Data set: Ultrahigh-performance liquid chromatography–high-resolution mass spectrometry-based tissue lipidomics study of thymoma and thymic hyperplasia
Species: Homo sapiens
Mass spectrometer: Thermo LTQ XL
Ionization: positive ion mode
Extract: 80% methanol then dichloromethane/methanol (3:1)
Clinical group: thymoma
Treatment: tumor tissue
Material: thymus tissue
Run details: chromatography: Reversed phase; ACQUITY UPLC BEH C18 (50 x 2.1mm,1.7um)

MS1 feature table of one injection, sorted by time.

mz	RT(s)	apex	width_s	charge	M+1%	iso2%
875.746	1008	9.3e4	11	1	35	-
853.726	1008	6.4e4	18	1	53	20
869.701	1008	3.7e4	17	-	-	-
874.667	1008	3.7e4	8	1	58	-
384.333	1008	2.8e4	8	-	-	-
874.609	1008	2.7e4	7	3	105	-
875.923	1008	2.2e4	5	-	-	-
931.838	1008	1.8e4	14	-	-	-
958.878	1008	1.5e4	13	1	63	-
905.754	1009	1.1e5	16	1	55	-
796.739	1009	1.0e5	16	1	61	-
874.688	1009	5.4e4	11	-	-	-
922.732	1009	5.3e4	16	1	38	-
900.698	1009	2.7e4	11	-	-	-
874.638	1009	2.1e4	12	3	121	-
900.678	1009	2.1e4	15	-	-	-
918.812	1009	2.1e4	14	1	49	-
875.051	1009	1.6e4	8	-	-	-
601.469	1009	1.5e4	9	-	-	-
895.714	1010	1.3e5	16	-	-	-
875.905	1010	2.2e4	11	-	-	-
856.776	1010	1.9e4	6	-	-	-
872.751	1010	1.4e4	7	-	-	-
916.806	1012	1.4e4	15	-	-	-
102.981	1013	3.9e4	12	-	-	-
978.847	1013	1.3e4	12	1	74	-
952.831	1014	1.2e5	10	1	58	-
200.108	1014	2.6e4	7	-	-	-
810.755	1015	9.9e4	11	1	52	16
415.389	1015	1.3e4	12	-	-	-
914.815	1016	5.5e4	10	1	71	-
916.831	1017	3.2e4	16	-	-	-
121.120	1019	1.4e4	12	-	-	-
877.726	1021	2.7e4	9	-	-	-
902.735	1021	2.6e4	13	1	65	-
338.328	1022	2.6e4	6	-	-	-
883.762	1022	2.4e4	15	-	-	-
897.730	1023	9.7e4	16	1	54	18
907.771	1023	9.7e4	15	1	74	-
198.230	1023	5.2e4	5	-	-	-
